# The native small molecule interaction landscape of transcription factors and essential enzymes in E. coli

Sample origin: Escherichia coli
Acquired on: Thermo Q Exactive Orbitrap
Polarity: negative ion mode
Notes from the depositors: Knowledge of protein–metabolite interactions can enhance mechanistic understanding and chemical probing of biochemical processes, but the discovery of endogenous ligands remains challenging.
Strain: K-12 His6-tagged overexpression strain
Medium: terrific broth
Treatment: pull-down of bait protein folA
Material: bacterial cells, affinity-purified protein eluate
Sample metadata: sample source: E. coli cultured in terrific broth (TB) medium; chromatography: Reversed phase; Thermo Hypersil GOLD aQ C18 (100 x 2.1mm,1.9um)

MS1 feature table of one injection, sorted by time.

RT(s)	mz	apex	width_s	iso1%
384	369.300	4.3e4	7	-
384	132.922	2.3e4	20	-
385	285.207	4.1e4	41	-
385	342.798	2.5e4	25	-
386	244.874	2.6e4	24	-
387	118.931	9.0e4	169	-
387	241.870	4.8e4	61	-
387	249.149	3.0e4	106	-
387	339.796	2.9e4	35	-
387	336.795	2.6e4	21	-
387	371.170	2.0e4	7	-
387	221.102	1.8e4	7	-
389	218.104	1.3e5	10	-
389	221.154	7.7e4	5	-
389	270.903	5.7e4	41	-
389	209.154	5.7e4	11	-
389	221.117	3.5e4	9	-
389	162.959	3.4e4	31	-
389	262.852	3.1e4	27	-
389	235.871	3.0e4	27	-
389	177.054	2.8e4	7	-
389	168.102	2.3e4	204	-
389	260.852	2.3e4	11	-
390	309.170	1.5e5	9	23
390	236.105	1.2e5	5	-
390	225.149	4.5e4	26	-
390	223.133	4.5e4	137	-
390	393.101	4.1e4	9	-
390	195.138	2.7e4	11	-
390	314.033	2.3e4	10	-
391	295.155	5.1e4	9	-
391	162.018	2.4e4	212	-
391	277.144	2.3e4	7	-
392	181.076	8.4e4	7	-
392	147.083	7.8e4	35	-
392	261.819	2.4e4	24	-
392	226.006	2.4e4	11	-
392	137.096	2.0e4	10	-
394	170.995	4.4e4	108	-
394	191.055	4.4e4	212	-
